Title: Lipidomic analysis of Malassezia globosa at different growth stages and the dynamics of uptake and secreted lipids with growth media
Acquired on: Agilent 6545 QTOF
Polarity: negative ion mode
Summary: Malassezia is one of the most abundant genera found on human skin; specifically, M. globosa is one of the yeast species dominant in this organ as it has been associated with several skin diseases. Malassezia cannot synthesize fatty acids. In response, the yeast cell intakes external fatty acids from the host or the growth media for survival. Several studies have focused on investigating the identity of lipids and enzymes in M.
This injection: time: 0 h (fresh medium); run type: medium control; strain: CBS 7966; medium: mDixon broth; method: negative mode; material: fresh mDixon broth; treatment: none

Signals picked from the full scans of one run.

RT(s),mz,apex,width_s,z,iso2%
1451,289.109,1.3e3,3,-,-
1451,1828.429,1.2e3,10,1,-
1451,375.108,1.1e3,3,-,-
1451,224.029,2.6e3,4,-,-
1451,319.100,2.6e3,3,-,-
1451,318.104,2.2e3,3,-,-
1451,217.052,2.2e3,4,-,-
1451,246.065,1.6e3,2,-,-
1451,303.055,1.5e3,3,-,-
1451,173.061,1.5e3,5,-,-
1451,190.004,1.5e3,5,-,-
1451,172.064,1.3e3,7,-,-
1451,305.103,1.2e3,4,-,-
1451,117.000,1.2e3,4,-,-
1451,129.003,1.1e3,4,-,-
1451,144.052,2.6e3,6,-,-
1451,372.068,2.0e3,4,-,-
1451,200.059,1.5e3,6,-,-
1451,1678.391,1.4e3,12,1,59
1451,404.103,1.2e3,3,-,-
1451,1943.457,1.1e3,4,-,-
1451,304.108,1.1e3,3,-,-
1451,146.012,1.1e3,7,-,-
1451,317.108,1.0e3,4,-,-
1451,557.350,1.0e3,6,-,-
1452,1175.778,2.8e3,6,-,-
1452,265.052,2.3e3,6,-,-
1452,1783.179,1.6e3,11,1,-
1452,216.054,1.4e3,5,-,-
1452,261.005,1.3e3,9,-,-
1452,204.056,1.2e3,6,-,-
1452,456.303,2.7e3,13,-,-
1452,165.001,2.0e3,5,-,-
1452,289.058,2.0e3,5,-,-
1452,764.603,1.7e3,9,-,-
1452,201.056,1.6e3,7,-,-
1452,1503.154,1.2e3,24,-,-
1452,288.113,1.0e3,2,-,-
1452,529.465,3.1e3,5,1,-
1452,304.051,2.8e3,5,-,-
